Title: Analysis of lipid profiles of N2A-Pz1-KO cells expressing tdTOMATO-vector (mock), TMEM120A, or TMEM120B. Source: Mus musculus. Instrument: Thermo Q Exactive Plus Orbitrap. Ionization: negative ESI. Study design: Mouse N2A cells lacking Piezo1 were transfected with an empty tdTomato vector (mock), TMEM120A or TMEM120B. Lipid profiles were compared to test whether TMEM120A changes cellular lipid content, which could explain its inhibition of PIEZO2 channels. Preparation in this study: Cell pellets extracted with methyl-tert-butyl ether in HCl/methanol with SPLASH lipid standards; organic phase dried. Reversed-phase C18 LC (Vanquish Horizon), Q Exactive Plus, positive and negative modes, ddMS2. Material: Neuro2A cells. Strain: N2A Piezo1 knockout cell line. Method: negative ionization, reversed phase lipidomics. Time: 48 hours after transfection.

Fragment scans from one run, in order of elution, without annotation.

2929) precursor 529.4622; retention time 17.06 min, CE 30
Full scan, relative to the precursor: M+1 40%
97.031 | 35
121.030 | 15
348.109 | 15
481.134 | 15
509.771 | 14
529.460 | 100

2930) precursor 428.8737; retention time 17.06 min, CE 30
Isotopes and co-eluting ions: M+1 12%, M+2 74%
59.014 | 27
64.058 | 10
97.031 | 16
119.948 | 10
121.030 | 100
234.030 | 10
253.285 | 11
265.048 | 31
265.148 | 14
354.700 | 11

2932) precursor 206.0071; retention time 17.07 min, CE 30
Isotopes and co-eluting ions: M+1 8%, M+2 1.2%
61.988 | 100

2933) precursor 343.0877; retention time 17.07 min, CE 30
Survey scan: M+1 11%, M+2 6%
59.014 | 100
97.030 | 3
121.029 | 5
178.988 | 10
199.047 | 4
241.019 | 4
241.056 | 25
283.264 | 6

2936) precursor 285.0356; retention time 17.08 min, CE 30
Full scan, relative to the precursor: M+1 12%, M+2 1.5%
59.014 | 11
121.030 | 100
141.017 | 5
203.033 | 33

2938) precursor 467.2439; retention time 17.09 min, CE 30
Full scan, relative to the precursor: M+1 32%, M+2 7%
52.997 | 12
59.014 | 100
97.030 | 24
152.190 | 12
154.155 | 13
169.064 | 13
407.281 | 15

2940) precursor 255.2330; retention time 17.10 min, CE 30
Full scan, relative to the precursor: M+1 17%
97.029 | 1
255.233 | 100

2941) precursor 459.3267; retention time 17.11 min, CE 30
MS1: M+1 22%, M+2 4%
51.038 | 7
59.013 | 3
97.029 | 5
306.926 | 3
459.327 | 100

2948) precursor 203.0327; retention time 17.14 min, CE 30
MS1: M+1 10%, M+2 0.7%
59.014 | 3
121.030 | 100

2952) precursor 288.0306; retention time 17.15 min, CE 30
59.014 | 100
61.988 | 12
158.939 | 7
203.973 | 9
206.007 | 4
227.973 | 9
288.031 | 3

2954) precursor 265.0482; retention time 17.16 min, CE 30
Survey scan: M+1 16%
96.960 | 29
121.030 | 100
265.049 | 5

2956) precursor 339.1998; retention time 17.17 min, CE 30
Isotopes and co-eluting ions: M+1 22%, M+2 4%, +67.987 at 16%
92.928 | 2
97.033 | 1
127.117 | 1
153.021 | 1
183.012 | 4
198.234 | 1
303.737 | 1
319.161 | 1
339.200 | 100
